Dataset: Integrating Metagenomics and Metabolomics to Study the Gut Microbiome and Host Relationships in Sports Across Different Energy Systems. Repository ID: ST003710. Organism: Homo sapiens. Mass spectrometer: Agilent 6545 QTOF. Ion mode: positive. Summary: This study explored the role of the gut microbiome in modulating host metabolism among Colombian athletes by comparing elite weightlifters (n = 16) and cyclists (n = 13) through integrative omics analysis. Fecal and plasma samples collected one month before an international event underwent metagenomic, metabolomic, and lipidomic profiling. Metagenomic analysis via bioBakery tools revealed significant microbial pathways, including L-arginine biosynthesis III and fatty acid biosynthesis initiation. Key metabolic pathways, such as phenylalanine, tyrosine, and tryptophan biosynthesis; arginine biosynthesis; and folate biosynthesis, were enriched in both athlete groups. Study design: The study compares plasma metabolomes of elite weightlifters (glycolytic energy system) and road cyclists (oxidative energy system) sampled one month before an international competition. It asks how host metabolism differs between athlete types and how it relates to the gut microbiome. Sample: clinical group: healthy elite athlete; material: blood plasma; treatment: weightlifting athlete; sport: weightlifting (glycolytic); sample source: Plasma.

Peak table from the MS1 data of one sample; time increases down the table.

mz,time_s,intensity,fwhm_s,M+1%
824.613,890,1.6e3,39,-
338.363,891,2.9e3,6,-
153.128,891,2.3e3,4,-
263.238,891,1.8e3,11,-
163.076,891,1.7e3,13,-
376.319,891,1.5e3,7,-
813.546,891,1.5e3,9,-
719.537,891,1.5e3,8,-
854.698,891,1.4e3,17,-
775.604,892,3.1e3,24,-
444.348,892,2.6e3,5,-
499.374,892,2.0e3,29,-
118.967,892,1.9e3,19,-
770.513,892,1.8e3,22,-
946.472,892,1.5e3,54,-
934.517,892,1.4e3,28,-
702.562,892,1.4e3,27,-
419.353,892,1.4e3,7,-
521.384,893,2.3e3,9,-
420.320,893,1.8e3,17,-
748.601,893,1.7e3,6,-
878.476,893,1.6e3,11,-
505.349,893,1.5e3,6,-
828.609,893,1.4e3,7,-
236.237,893,1.4e3,5,-
414.431,894,4.6e3,6,-
574.387,894,3.3e3,4,-
102.091,894,2.2e3,20,-
728.557,894,2.0e3,29,-
794.509,894,1.5e3,20,-
863.510,894,1.5e3,21,-
788.665,895,5.2e3,8,-
338.378,895,1.9e3,10,-
114.091,895,1.8e3,8,-
948.481,895,1.8e3,32,-
743.540,895,1.5e3,13,-
820.620,896,5.1e3,38,-
781.622,896,3.6e3,10,-
473.363,896,3.6e3,5,-
820.584,896,3.5e3,50,-
896.453,896,2.4e3,56,-
767.612,896,2.0e3,12,-
815.576,896,1.6e3,9,-
789.558,896,1.6e3,18,-
791.628,896,1.6e3,51,-
746.569,897,4.2e3,12,-
596.510,897,4.0e3,14,-
835.661,897,3.8e3,11,-
361.168,897,3.6e3,4,-
407.335,897,2.4e3,20,-
726.556,897,1.9e3,11,-
702.536,897,1.8e3,6,-
830.689,897,1.8e3,12,-
840.486,897,1.3e3,7,-
513.355,898,2.3e3,6,-
717.559,898,2.2e3,17,-
800.542,898,2.1e3,57,-
591.461,898,1.9e3,28,-
890.517,898,1.6e3,16,-
775.591,899,2.6e3,8,47
720.589,899,2.5e3,41,-
121.072,899,1.6e3,8,-
823.602,899,1.5e3,6,-
853.556,899,1.5e3,30,-
726.505,900,2.1e3,12,61
858.494,900,1.9e3,57,-
778.577,900,1.8e3,18,-
846.637,900,1.4e3,13,-
899.489,900,1.3e3,9,-
270.280,901,2.8e3,6,-
864.499,901,1.5e3,8,-
645.498,902,3.5e3,6,-
501.394,902,2.6e3,22,-
132.101,902,1.6e3,10,-
408.333,903,8.0e3,5,-
531.368,903,4.0e3,7,-
774.565,903,3.5e3,10,-
672.528,903,2.8e3,12,-
557.382,903,2.3e3,24,-
123.117,904,8.4e3,5,-
491.372,904,4.7e3,20,48
475.340,904,4.4e3,6,-
85.102,904,4.1e3,6,-
552.484,904,4.0e3,15,-
447.346,904,3.7e3,25,-
541.389,904,3.5e3,9,-
507.272,904,3.5e3,8,-
399.251,904,3.3e3,29,-
339.273,904,2.8e3,4,-
517.388,904,2.7e3,18,-
291.231,904,2.4e3,4,-
559.473,904,2.3e3,56,-
363.311,904,2.1e3,14,-
561.487,904,2.0e3,34,-
535.135,904,2.0e3,4,-
179.144,904,1.4e3,9,-
507.366,905,8.4e3,4,-
83.086,905,7.4e3,6,-
81.070,905,7.3e3,7,-
71.086,905,7.2e3,6,-
97.101,905,6.7e3,7,-
137.133,905,6.1e3,6,-
221.227,905,5.7e3,4,-
690.536,905,4.7e3,4,-
487.340,905,4.6e3,8,-
69.070,905,4.5e3,7,-
111.117,905,4.4e3,8,-
441.299,905,4.3e3,18,-
493.389,905,4.0e3,10,-
125.132,905,3.8e3,4,-
633.470,905,3.3e3,8,65
599.465,905,2.9e3,11,-
461.325,905,2.9e3,4,-
67.055,905,2.7e3,4,-
425.364,905,2.6e3,42,-
151.148,905,2.6e3,6,-
485.383,905,2.6e3,7,-
485.325,905,2.5e3,5,-
531.273,905,2.5e3,4,-
536.430,905,2.4e3,4,-
277.217,905,2.4e3,16,-
563.425,905,2.4e3,26,-
848.638,905,2.1e3,30,-
468.387,905,1.8e3,29,-
279.233,906,6.4e3,10,-
406.331,906,5.8e3,13,-
515.372,906,4.1e3,6,-
543.402,906,3.9e3,6,-
467.374,906,3.4e3,14,-
395.364,906,3.0e3,6,-
445.368,906,2.9e3,35,-
475.379,906,2.4e3,6,-
593.478,906,2.3e3,10,53
600.470,906,2.3e3,17,-
520.436,906,1.8e3,14,-
578.417,906,1.7e3,6,-
578.487,906,1.5e3,15,-
489.356,907,7.5e3,9,35
473.326,907,3.9e3,4,-
579.498,907,3.5e3,27,-
597.511,907,3.3e3,28,44
415.322,907,3.1e3,4,-
107.086,907,2.8e3,32,-
573.450,907,2.0e3,29,-
741.558,907,1.9e3,4,-
147.117,907,1.9e3,6,-
720.555,907,1.5e3,9,-
281.248,908,8.3e3,10,-
263.238,908,7.9e3,5,-
764.559,908,7.8e3,8,47
449.363,908,7.0e3,8,37
814.574,908,6.4e3,5,47
846.540,908,6.1e3,37,55
833.648,908,5.7e3,9,-
766.533,908,5.3e3,35,-
726.506,908,5.1e3,5,-
776.557,908,4.8e3,10,-
850.568,908,3.9e3,5,-
823.534,908,3.7e3,27,-
816.638,908,3.7e3,33,-
789.561,908,3.6e3,12,-
753.582,908,3.4e3,15,-
859.600,908,2.7e3,12,-
779.603,908,2.5e3,55,-
105.070,908,2.5e3,50,-
794.509,908,2.5e3,35,-
764.599,908,2.5e3,37,-
770.514,908,2.3e3,5,-
860.615,908,2.2e3,46,-
431.353,908,2.2e3,23,-
872.552,908,2.2e3,97,-
163.148,908,2.1e3,7,-
465.357,908,1.7e3,7,-
299.259,908,1.7e3,5,-
728.522,908,1.6e3,6,-
337.201,909,6.8e3,4,-
852.554,909,4.5e3,9,56
559.397,909,4.4e3,12,-
776.570,909,3.8e3,30,-
147.081,909,3.4e3,9,-
537.414,909,3.4e3,7,-
836.670,909,3.3e3,14,-
119.086,909,3.1e3,19,-
433.368,909,3.0e3,7,-
585.478,909,2.0e3,13,-
813.556,909,1.9e3,12,-
802.590,909,1.9e3,8,-
799.637,909,1.9e3,15,-
846.635,909,1.7e3,9,-
553.486,909,1.6e3,12,-
520.410,909,1.6e3,13,-
850.610,909,1.5e3,9,-
463.341,910,5.3e3,12,36
798.613,910,5.2e3,12,-
347.280,910,3.8e3,4,-
706.535,910,2.9e3,75,67
821.587,910,2.9e3,40,-
575.467,910,2.8e3,21,-
774.633,910,2.8e3,40,-
62.929,910,2.2e3,56,-
512.415,910,1.7e3,9,-
485.357,910,1.6e3,18,-
354.337,911,6.5e3,5,-
508.458,911,3.5e3,16,47
319.299,911,3.1e3,15,-
212.201,911,2.9e3,8,-
628.376,911,2.1e3,50,-
441.322,911,1.7e3,31,-
923.472,911,1.3e3,10,-
680.484,911,1.3e3,8,-
930.493,912,3.7e3,92,-
747.573,912,2.4e3,24,64
616.465,912,2.3e3,10,-
910.515,912,2.3e3,101,-
420.319,912,2.0e3,22,-
797.451,912,1.7e3,6,-
298.380,912,1.6e3,56,-
800.579,912,1.5e3,7,-
716.555,913,8.1e3,6,47
932.506,913,3.5e3,63,-
773.620,913,3.3e3,80,-
129.018,913,2.1e3,33,-
898.465,913,1.9e3,8,-
934.520,913,1.8e3,21,-
511.397,913,1.7e3,8,-
864.503,913,1.6e3,11,-
524.371,913,1.5e3,14,-
921.458,913,1.3e3,8,-
562.417,914,3.0e3,29,-
224.128,914,2.8e3,24,-
577.407,914,2.1e3,4,-
615.459,915,3.4e3,11,-
775.568,915,2.7e3,5,-
107.049,915,2.6e3,37,-
447.405,915,2.1e3,15,-
557.457,915,1.7e3,6,-
656.495,915,1.5e3,14,-
513.356,916,4.0e3,4,-
909.512,916,2.7e3,84,-
933.511,916,2.5e3,36,-
452.395,916,2.4e3,12,-
464.432,916,2.4e3,9,-
889.526,916,2.0e3,22,-
744.674,916,1.8e3,9,-
617.471,916,1.5e3,9,-
561.413,917,6.1e3,10,-
195.122,917,3.0e3,30,-
635.484,917,2.8e3,28,-
728.561,917,2.0e3,22,-
465.356,917,1.8e3,9,-
239.149,917,1.5e3,9,-
371.101,917,1.4e3,8,-
543.402,917,1.3e3,8,-
256.300,917,1.3e3,18,-
539.431,918,3.3e3,7,-
736.576,918,2.4e3,81,-
84.946,918,1.9e3,12,-
281.248,919,8.2e3,6,23
600.483,919,5.2e3,7,48
455.374,919,5.1e3,7,-
821.589,919,2.7e3,4,-
888.521,919,2.5e3,36,-
338.377,919,2.2e3,35,-
419.352,919,2.2e3,27,-
478.357,919,2.2e3,4,-
589.445,919,2.0e3,9,-
920.456,919,1.7e3,15,-
700.523,919,1.7e3,14,-
890.518,919,1.7e3,11,-
475.379,919,1.5e3,11,-
521.420,920,5.7e3,12,33
477.357,920,4.2e3,6,-
395.355,920,2.8e3,4,-
792.647,920,2.5e3,9,-
886.512,920,2.0e3,53,-
719.536,920,2.0e3,13,-
764.518,920,2.0e3,15,-
121.072,920,1.5e3,21,-
212.238,920,1.5e3,25,-
774.562,921,3.5e3,8,-
862.505,921,2.9e3,44,-
825.655,921,1.5e3,19,-
776.617,921,1.5e3,8,-
807.492,921,1.4e3,5,-
612.471,921,1.1e3,13,-
791.627,922,2.0e3,19,-
716.516,922,1.9e3,7,-
149.035,922,1.8e3,13,-
801.616,922,1.4e3,17,-
824.471,923,3.9e3,18,-
826.559,923,2.4e3,52,-
912.525,923,1.9e3,27,-
767.626,923,1.9e3,10,-
855.582,923,1.8e3,36,-
720.553,923,1.7e3,8,-
815.574,923,1.6e3,10,-
580.502,923,1.5e3,8,-
410.348,923,1.4e3,9,-
726.616,923,1.3e3,8,-
283.263,924,2.5e3,36,-
823.608,924,1.8e3,6,-
898.464,924,1.5e3,6,-
97.101,924,1.5e3,5,-
816.696,924,1.4e3,11,-
98.972,924,1.2e3,9,-
262.253,925,2.5e3,24,-
773.659,925,2.1e3,9,-
831.635,925,1.8e3,4,-
946.471,925,1.6e3,10,-
840.636,925,1.6e3,7,-
779.570,925,1.6e3,11,-
949.481,925,1.4e3,9,-
717.590,926,4.1e3,44,-
740.521,926,3.3e3,89,-
730.567,926,2.4e3,10,-
442.300,926,2.1e3,11,-
298.379,926,1.6e3,12,-
841.454,926,1.5e3,16,-
479.395,927,4.3e3,5,-
730.595,927,2.3e3,21,-
827.484,927,1.9e3,13,-
802.589,927,1.6e3,10,-
679.509,927,1.4e3,7,-
823.468,928,6.1e3,24,-
125.000,928,5.4e3,102,-
89.060,928,3.1e3,28,-
848.648,928,2.0e3,37,-
839.435,928,1.8e3,8,-
716.522,928,1.8e3,15,-
102.092,928,1.7e3,9,-
741.590,928,1.6e3,12,-
535.398,929,7.2e3,6,-
718.577,929,6.8e3,111,52
822.597,929,3.5e3,17,-
800.670,929,2.3e3,95,-
890.499,929,1.3e3,9,-
887.517,929,1.3e3,10,-
435.369,930,8.5e3,4,-
825.482,930,6.6e3,29,-
798.600,930,5.4e3,59,-
803.492,930,2.7e3,24,-
789.672,930,2.5e3,21,-
770.520,930,2.0e3,12,-
801.541,930,1.8e3,12,-
804.652,930,1.8e3,17,-
818.507,930,1.6e3,19,-
457.351,930,1.3e3,4,-
355.070,931,8.4e3,4,-
757.620,931,6.9e3,135,-
739.516,931,6.1e3,23,-
281.052,931,4.9e3,5,-
821.623,931,4.4e3,38,-
408.368,931,3.5e3,5,-
823.510,931,3.4e3,14,-
279.093,931,2.6e3,72,-
801.486,931,2.3e3,16,-
520.437,931,2.0e3,10,-
150.026,931,1.4e3,13,-
347.316,932,7.0e3,7,-
538.424,932,3.7e3,11,-
805.495,932,2.5e3,14,-
730.582,932,2.4e3,22,-
750.585,932,1.8e3,8,-
776.602,932,1.6e3,19,-
821.674,932,1.4e3,10,-
107.085,933,4.0e3,7,-
743.539,933,2.7e3,7,-
77.039,933,2.0e3,19,-
119.086,933,2.0e3,14,-
805.671,933,1.8e3,9,-
468.420,934,5.2e3,8,-
282.221,934,3.3e3,4,-
826.486,934,3.3e3,37,56
163.148,934,3.1e3,9,-
264.269,934,2.5e3,36,-
748.582,934,1.9e3,8,-
888.510,934,1.6e3,9,-
284.296,934,1.3e3,6,-
797.656,935,3.0e3,7,-
928.480,935,2.9e3,54,-
80.940,935,2.7e3,81,-
753.585,935,2.6e3,21,-
355.070,936,7.4e3,4,-
405.373,936,5.1e3,7,-
184.088,936,4.7e3,13,-
501.393,936,2.6e3,13,-
774.648,936,2.4e3,10,-
813.545,936,2.1e3,12,-
758.024,936,2.0e3,13,-
165.091,936,1.6e3,12,-
856.637,936,1.5e3,10,-
766.534,937,5.1e3,6,-
739.569,937,1.7e3,16,-
823.600,937,1.7e3,20,-
846.640,937,1.7e3,6,-
776.570,937,1.6e3,11,-
828.683,937,1.5e3,7,-
798.611,938,5.2e3,16,-
742.539,938,5.2e3,13,-
185.078,938,3.6e3,63,-
